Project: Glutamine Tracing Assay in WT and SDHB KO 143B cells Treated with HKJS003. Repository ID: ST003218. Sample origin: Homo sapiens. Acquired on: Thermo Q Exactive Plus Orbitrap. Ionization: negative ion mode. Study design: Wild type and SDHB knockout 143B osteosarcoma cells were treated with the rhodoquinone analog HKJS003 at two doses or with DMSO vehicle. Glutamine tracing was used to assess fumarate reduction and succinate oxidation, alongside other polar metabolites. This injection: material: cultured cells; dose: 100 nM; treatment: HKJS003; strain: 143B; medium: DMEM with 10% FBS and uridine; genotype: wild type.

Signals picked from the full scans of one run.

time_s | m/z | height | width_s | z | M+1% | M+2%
127 | 134.894 | 2.1e5 | 30 | - | - | -
127 | 135.011 | 8.0e4 | 46 | - | - | -
128 | 429.081 | 4.4e5 | 10 | 1 | 29 | -
128 | 672.471 | 1.3e5 | 18 | - | - | -
128 | 646.455 | 9.0e4 | 17 | 1 | 44 | -
128 | 617.476 | 7.9e4 | 20 | 1 | 34 | -
129 | 673.483 | 3.0e5 | 21 | - | - | -
129 | 117.020 | 2.2e5 | 6 | - | - | -
129 | 365.118 | 1.5e5 | 7 | - | - | -
129 | 172.070 | 1.3e5 | 7 | - | - | -
129 | 806.556 | 1.1e5 | 14 | - | - | -
129 | 219.175 | 1.1e5 | 17 | - | - | -
129 | 148.062 | 1.0e5 | 12 | - | - | -
129 | 255.100 | 1.0e5 | 22 | - | - | -
129 | 143.036 | 9.8e4 | 9 | - | - | -
129 | 104.024 | 9.7e4 | 6 | - | - | -
129 | 201.089 | 9.0e4 | 10 | - | - | -
129 | 190.062 | 8.9e4 | 6 | - | - | -
129 | 176.057 | 8.9e4 | 19 | - | - | -
129 | 131.043 | 8.3e4 | 7 | - | - | -
129 | 95.060 | 8.0e4 | 6 | - | - | -
129 | 108.032 | 7.6e4 | 6 | - | - | -
129 | 795.553 | 7.4e4 | 12 | - | - | -
129 | 180.077 | 7.4e4 | 7 | - | - | -
129 | 170.046 | 7.3e4 | 6 | - | - | -
129 | 218.068 | 7.2e4 | 7 | - | - | -
129 | 780.574 | 7.1e4 | 10 | - | - | -
129 | 135.038 | 7.0e4 | 7 | - | - | -
129 | 79.029 | 6.8e4 | 6 | - | - | -
129 | 221.082 | 6.7e4 | 7 | - | - | -
130 | 764.565 | 2.1e5 | 19 | 1 | 43 | -
130 | 807.596 | 1.8e5 | 32 | 1 | 39 | -
130 | 211.134 | 1.0e5 | 16 | - | - | -
130 | 761.548 | 9.8e4 | 14 | - | - | -
130 | 185.046 | 7.7e4 | 6 | - | - | -
130 | 473.307 | 7.3e4 | 30 | - | - | -
130 | 169.123 | 7.1e4 | 30 | - | - | -
130 | 197.083 | 6.4e4 | 20 | - | - | -
130 | 616.472 | 2.3e5 | 17 | - | - | -
130 | 522.285 | 1.7e5 | 10 | 1 | 25 | 29
130 | 524.300 | 8.6e4 | 10 | 1 | 30 | 32
130 | 619.290 | 7.0e4 | 10 | 1 | 39 | -
130 | 659.503 | 6.9e4 | 32 | 1 | 42 | -
132 | 253.145 | 1.0e5 | 10 | - | - | -
132 | 270.118 | 8.8e4 | 9 | - | - | -
132 | 735.531 | 7.3e4 | 10 | - | - | -
132 | 230.997 | 6.9e4 | 6 | - | - | -
132 | 599.322 | 2.2e5 | 9 | 1 | 30 | 8
133 | 763.563 | 4.4e5 | 19 | - | - | -
133 | 165.040 | 1.6e5 | 30 | - | - | -
133 | 480.311 | 1.5e5 | 10 | 1 | 18 | -
133 | 597.306 | 1.4e5 | 10 | 1 | 30 | -
133 | 436.284 | 1.1e5 | 12 | - | - | -
133 | 464.315 | 1.0e5 | 12 | - | - | -
133 | 478.295 | 1.4e5 | 10 | 1 | 23 | -
133 | 585.362 | 9.7e4 | 10 | 1 | 34 | -
133 | 500.279 | 8.3e4 | 10 | 1 | 26 | -
134 | 155.107 | 1.5e5 | 19 | - | - | -
134 | 220.101 | 1.5e5 | 9 | - | - | -
134 | 849.605 | 8.4e4 | 27 | - | - | -
134 | 745.559 | 6.8e4 | 7 | - | - | -
134 | 126.055 | 6.3e4 | 6 | - | - | -
135 | 355.074 | 1.3e5 | 9 | 1 | 20 | -
135 | 433.017 | 1.3e5 | 7 | 1 | 33 | -
135 | 498.290 | 6.5e4 | 10 | 1 | 28 | -
136 | 667.192 | 5.1e5 | 5 | 1 | 35 | 10
136 | 396.088 | 4.8e5 | 8 | 1 | 17 | 4
136 | 117.034 | 4.5e5 | 9 | - | - | -
136 | 74.006 | 4.3e5 | 7 | - | - | -
136 | 584.358 | 3.4e5 | 9 | - | - | -
136 | 171.059 | 2.1e5 | 9 | - | - | -
136 | 193.048 | 1.9e5 | 9 | - | - | -
136 | 158.060 | 1.7e5 | 9 | - | - | -
136 | 74.005 | 1.7e5 | 9 | - | - | -
136 | 270.026 | 9.5e4 | 8 | - | - | -
136 | 435.252 | 1.8e5 | 11 | 1 | 30 | -
136 | 568.363 | 1.4e5 | 10 | 1 | 37 | -
136 | 417.075 | 1.3e5 | 7 | - | - | -
136 | 437.268 | 9.7e4 | 12 | 1 | 20 | -
136 | 566.347 | 9.1e4 | 10 | 1 | 32 | -
136 | 315.175 | 6.9e4 | 7 | - | - | -
137 | 114.037 | 1.7e5 | 9 | - | - | -
137 | 494.326 | 9.6e4 | 9 | - | - | -
137 | 172.070 | 8.0e4 | 10 | - | - | -
137 | 78.958 | 6.4e4 | 9 | - | - | -
137 | 153.091 | 6.3e4 | 43 | - | - | -
138 | 570.379 | 8.7e4 | 10 | 1 | 25 | -
139 | 277.018 | 2.5e5 | 7 | 1 | 18 | -
139 | 409.237 | 1.9e5 | 9 | 1 | 23 | 9
139 | 540.332 | 1.4e5 | 9 | 1 | 36 | -
139 | 418.069 | 1.1e5 | 9 | 1 | 27 | -
139 | 158.055 | 6.5e4 | 10 | - | - | -
140 | 187.007 | 3.3e5 | 9 | - | - | -
140 | 289.088 | 1.5e5 | 12 | 1 | 21 | -
140 | 351.034 | 9.0e4 | 8 | - | - | -
140 | 144.110 | 7.6e4 | 42 | - | - | -
140 | 185.046 | 6.7e4 | 10 | - | - | -
140 | 542.348 | 2.7e5 | 9 | 1 | 30 | -
140 | 554.311 | 1.1e5 | 10 | 1 | 25 | -
140 | 395.257 | 6.7e4 | 12 | 1 | 22 | -
142 | 307.113 | 3.3e5 | 7 | 1 | 19 | -
142 | 117.020 | 1.1e5 | 10 | - | - | -
142 | 213.149 | 6.6e4 | 25 | - | - | -
143 | 112.050 | 3.8e5 | 176 | - | - | -
143 | 242.176 | 3.7e5 | 6 | 1 | 14 | -
143 | 188.035 | 1.0e5 | 7 | - | - | -
143 | 137.046 | 8.5e4 | 14 | - | - | -
143 | 528.295 | 6.3e4 | 9 | 1 | 23 | -
145 | 159.102 | 6.5e4 | 29 | - | - | -
146 | 341.281 | 1.2e5 | 7 | 1 | 20 | -
146 | 448.308 | 6.4e4 | 9 | - | - | -
147 | 207.012 | 3.5e5 | 9 | - | - | -
147 | 145.086 | 7.8e4 | 16 | - | - | -
148 | 255.114 | 2.5e5 | 6 | 1 | 16 | -
149 | 127.075 | 1.1e5 | 113 | - | - | -
149 | 144.019 | 6.4e4 | 10 | - | - | -
149 | 155.045 | 6.3e4 | 20 | - | - | -
150 | 182.046 | 1.7e5 | 9 | - | - | -
150 | 117.020 | 1.5e5 | 7 | - | - | -
150 | 108.032 | 8.9e4 | 16 | - | - | -
150 | 215.093 | 7.1e4 | 19 | - | - | -
150 | 187.098 | 6.3e4 | 25 | - | - | -
152 | 309.102 | 1.3e5 | 4 | 1 | 32 | -
152 | 289.120 | 9.4e4 | 4 | - | - | -
152 | 262.579 | 8.0e4 | 4 | - | - | -
152 | 128.071 | 8.0e4 | 9 | - | - | -
152 | 155.071 | 6.8e4 | 32 | - | - | -
152 | 173.118 | 6.6e4 | 33 | - | - | -
152 | 566.284 | 1.2e5 | 13 | 1 | 43 | 12
153 | 117.019 | 1.4e5 | 7 | - | - | -
153 | 203.105 | 1.0e5 | 6 | - | - | -
155 | 201.089 | 6.5e4 | 7 | - | - | -
156 | 117.928 | 8.4e4 | 131 | - | - | -
156 | 178.903 | 6.9e4 | 22 | - | - | -
158 | 196.010 | 1.9e5 | 12 | - | - | -
159 | 134.006 | 2.3e5 | 16 | - | - | -
161 | 180.033 | 2.2e5 | 17 | - | - | -
161 | 130.094 | 6.3e4 | 12 | - | - | -
162 | 117.020 | 2.9e5 | 10 | - | - | -
162 | 115.014 | 2.1e5 | 13 | - | - | -
162 | 104.024 | 1.9e5 | 13 | - | - | -
162 | 115.050 | 1.9e5 | 80 | - | - | -
162 | 172.070 | 1.6e5 | 13 | - | - | -
162 | 187.073 | 1.5e5 | 4 | - | - | -
162 | 137.046 | 1.2e5 | 28 | - | - | -
162 | 218.104 | 1.2e5 | 13 | - | - | -
162 | 79.029 | 1.2e5 | 46 | - | - | -
162 | 251.105 | 1.1e5 | 12 | - | - | -
162 | 154.061 | 1.1e5 | 26 | - | - | -
162 | 106.036 | 1.1e5 | 13 | - | - | -
162 | 115.029 | 1.0e5 | 12 | - | - | -
162 | 141.030 | 9.8e4 | 30 | - | - | -
162 | 124.014 | 9.7e4 | 7 | - | - | -
162 | 190.062 | 9.4e4 | 13 | - | - | -
162 | 139.014 | 9.3e4 | 7 | - | - | -
162 | 93.045 | 9.1e4 | 23 | - | - | -
162 | 119.035 | 9.1e4 | 10 | - | - | -
162 | 123.030 | 8.9e4 | 15 | - | - | -
162 | 144.019 | 8.8e4 | 9 | - | - | -
162 | 197.058 | 8.5e4 | 7 | - | - | -
162 | 178.073 | 7.9e4 | 6 | - | - | -
162 | 83.032 | 7.9e4 | 10 | - | - | -
162 | 147.056 | 7.9e4 | 12 | - | - | -
162 | 244.084 | 7.8e4 | 22 | - | - | -
162 | 141.066 | 7.7e4 | 57 | - | - | -
162 | 212.057 | 7.7e4 | 10 | - | - | -
162 | 131.043 | 7.6e4 | 13 | - | - | -
162 | 124.059 | 6.9e4 | 22 | - | - | -
162 | 151.070 | 6.9e4 | 16 | - | - | -
162 | 187.081 | 6.9e4 | 13 | - | - | -
162 | 214.109 | 6.8e4 | 12 | - | - | -
162 | 227.068 | 6.8e4 | 6 | - | - | -
162 | 112.003 | 6.6e4 | 7 | - | - | -
162 | 242.069 | 6.5e4 | 7 | - | - | -
162 | 180.041 | 6.4e4 | 12 | - | - | -
162 | 239.105 | 1.7e5 | 10 | - | - | -
163 | 94.003 | 3.4e5 | 22 | - | - | -
163 | 152.046 | 3.2e5 | 46 | - | - | -
163 | 73.016 | 1.1e5 | 31 | - | - | -
163 | 72.992 | 9.5e4 | 52 | - | - | -
163 | 189.041 | 9.5e4 | 12 | - | - | -
163 | 106.048 | 8.9e4 | 12 | - | - | -
163 | 119.043 | 7.6e4 | 13 | - | - | -
163 | 215.093 | 6.9e4 | 12 | - | - | -
165 | 100.998 | 1.8e5 | 13 | - | - | -
165 | 71.013 | 8.1e4 | 151 | - | - | -
165 | 150.001 | 7.7e4 | 45 | - | - | -
165 | 134.048 | 6.4e4 | 13 | - | - | -
165 | 371.060 | 2.1e5 | 15 | 1 | 24 | 5
166 | 244.062 | 6.9e4 | 22 | - | - | -
166 | 151.039 | 6.2e4 | 6 | - | - | -
168 | 165.978 | 1.1e5 | 9 | - | - | -
168 | 123.044 | 1.0e5 | 142 | - | - | -
168 | 126.055 | 7.3e4 | 112 | - | - | -
169 | 192.066 | 4.9e5 | 32 | - | - | -
169 | 220.065 | 1.7e5 | 25 | - | - | -
172 | 131.070 | 8.2e4 | 131 | - | - | -
172 | 241.073 | 7.9e4 | 27 | - | - | -
172 | 164.071 | 7.7e4 | 54 | - | - | -
177 | 116.024 | 4.1e5 | 7 | - | - | -
